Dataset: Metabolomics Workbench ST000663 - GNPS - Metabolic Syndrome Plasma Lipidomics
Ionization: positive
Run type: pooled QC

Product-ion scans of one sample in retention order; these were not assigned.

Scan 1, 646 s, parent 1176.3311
281.051:8 341.019:5 355.073:26 356.073:8 357.071:6 371.099:23 372.103:12 373.096:11 429.089:9 431.083:7 445.119:14 446.122:5 503.110:5 1176.334:100

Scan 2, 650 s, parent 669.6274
147.119:3 148.122:2 161.133:4 162.138:3 176.150:2 274.260:2 288.269:2 289.274:2 369.171:3 369.351:27 370.354:88 371.358:100 372.362:43 669.628:58

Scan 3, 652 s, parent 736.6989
88.077:6 88.113:38 179.004:15 194.998:5 431.281:22 433.272:10 447.263:22 449.288:30 451.271:17 465.271:8 611.254:25 701.574:100 719.572:69 719.615:16

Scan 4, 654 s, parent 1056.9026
149.025:9 279.151:11 281.050:6 355.066:7 356.077:4 369.355:13 371.093:8 391.282:100 408.313:9 429.102:8 430.092:7 445.111:5 996.670:5 1056.892:34

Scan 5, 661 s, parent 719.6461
123.126:2 147.122:3 175.149:2 243.209:6 247.245:3 259.257:3 369.350:100 370.363:6 599.738:4 612.278:3 630.260:6 701.254:5 702.509:11 717.302:3

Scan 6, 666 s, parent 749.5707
149.135:14 321.214:5 339.226:27 369.338:17 369.357:72 381.224:11 381.245:6 749.561:100

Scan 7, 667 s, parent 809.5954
161.134:2 201.167:2 203.176:2 217.195:1 321.207:8 321.224:3 369.352:38 381.235:14 749.571:100 767.597:17 809.597:19

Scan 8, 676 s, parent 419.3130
57.071:4 71.087:10 128.949:17 149.020:36 304.896:15 419.310:100

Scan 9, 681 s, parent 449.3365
59.063:63 73.014:4 181.018:6 268.167:16 286.989:8 325.015:9 388.906:9 449.336:100

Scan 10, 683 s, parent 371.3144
107.966:4 129.054:13 164.956:20 166.955:15 184.959:26 266.999:19 268.985:100 354.369:84 371.310:29

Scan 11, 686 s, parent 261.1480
71.961:8 98.973:100 99.979:53 159.035:78 160.000:45 201.056:21

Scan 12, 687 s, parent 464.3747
74.098:56 88.109:3 88.115:8 149.024:14 149.043:30 343.022:98 357.145:5 429.093:12 429.365:12 431.087:21 447.112:100 447.335:24 447.370:48 464.377:55

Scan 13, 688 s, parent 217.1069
56.966:6 83.053:7 98.976:41 114.948:5 115.967:5 116.971:4 133.977:5 155.070:13 157.017:16 158.012:8 173.081:9 175.024:5 175.986:25 217.104:100

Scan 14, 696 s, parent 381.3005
88.114:9 102.128:8 172.942:8 218.952:9 251.011:7 260.950:35 278.974:18 280.094:8 280.114:13 299.189:8 320.949:14 320.996:14 364.309:6 381.299:100

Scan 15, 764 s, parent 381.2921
88.114:3 102.128:8 103.132:1 260.958:17 280.098:6 298.951:2 320.926:2 320.950:9 321.016:1 381.296:100

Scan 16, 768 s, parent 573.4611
59.063:21 88.109:2 182.192:4 413.272:2 415.260:6 573.463:100

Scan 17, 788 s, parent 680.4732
439.201:4 495.265:22 551.327:26 607.391:38 663.453:100 680.481:15

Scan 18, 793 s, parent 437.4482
88.113:61 149.024:26 150.023:14 256.964:100 274.977:29 317.090:13 334.992:11 377.114:16 377.181:14 377.240:23 392.280:14 393.166:12 420.320:19 437.454:24

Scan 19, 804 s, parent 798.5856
113.133:2 149.023:21 167.033:7 261.148:4 279.159:8 391.283:100 408.312:3 798.589:13

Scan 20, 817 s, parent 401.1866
88.113:13 89.119:5 280.932:4 296.954:16 341.096:13 401.192:100

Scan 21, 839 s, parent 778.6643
221.048:11 237.043:9 253.037:4 461.291:4 473.329:14 479.307:4 489.325:4 491.338:18 507.333:3 725.610:5 731.588:6 743.620:100 761.630:28 778.657:82

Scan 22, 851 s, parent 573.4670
59.063:26 88.113:1 182.189:3 183.190:3 415.277:4 573.464:100

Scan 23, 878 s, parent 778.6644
221.048:12 237.042:10 239.060:4 253.038:3 461.294:2 473.329:17 479.301:4 491.339:16 507.333:2 725.604:5 731.585:3 743.623:100 761.634:28 778.658:85

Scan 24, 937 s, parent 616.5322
60.083:3 88.114:7 102.129:72 283.010:8 413.268:5 441.313:3 455.337:3 497.381:15 565.350:13 581.368:9 581.543:9 599.394:6 599.432:6 616.527:100

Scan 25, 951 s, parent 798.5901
113.133:2 149.023:21 167.034:7 261.150:4 279.159:9 391.283:100 408.309:3 798.587:12

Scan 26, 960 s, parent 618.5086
88.113:22 102.129:3 228.270:13 413.270:15 577.327:13 618.509:100

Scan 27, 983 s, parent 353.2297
221.041:1 232.920:3 232.971:1 250.927:1 292.994:1 312.127:1 353.229:100

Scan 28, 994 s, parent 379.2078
149.025:37 154.931:12 172.946:13 214.954:100 232.964:9 256.966:22 256.998:13 258.952:10 258.970:21 274.970:13 275.010:26 276.966:20 300.883:10 318.925:18

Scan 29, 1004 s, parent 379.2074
149.023:23 172.940:10 214.953:100 232.965:17 232.985:6 256.959:9 257.001:7 258.943:15 258.958:6 275.007:15 276.970:11 318.965:5 319.001:9 379.206:8

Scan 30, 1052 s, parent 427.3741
102.130:68 104.995:3 121.100:4 139.111:4 185.117:31 262.983:63 307.001:11 323.012:76 344.985:100 355.869:18 357.049:31 427.375:71

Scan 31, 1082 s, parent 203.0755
82.999:66 101.009:100 102.013:7 111.006:5 119.019:18 143.019:23 143.054:39 144.003:8 161.031:12 161.066:40 161.987:4 162.064:4 173.106:7 186.113:6

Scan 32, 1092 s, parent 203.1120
82.999:60 98.973:3 101.009:100 111.002:12 119.018:20 138.954:6 143.019:22 143.056:56 143.076:5 161.035:11 161.066:18 161.964:9 168.107:5 203.113:18

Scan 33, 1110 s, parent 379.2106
149.022:10 154.932:5 172.943:12 196.943:5 214.953:100 232.965:22 256.964:29 257.001:8 258.960:17 274.972:10 275.010:14 276.954:6 276.974:5 319.003:6
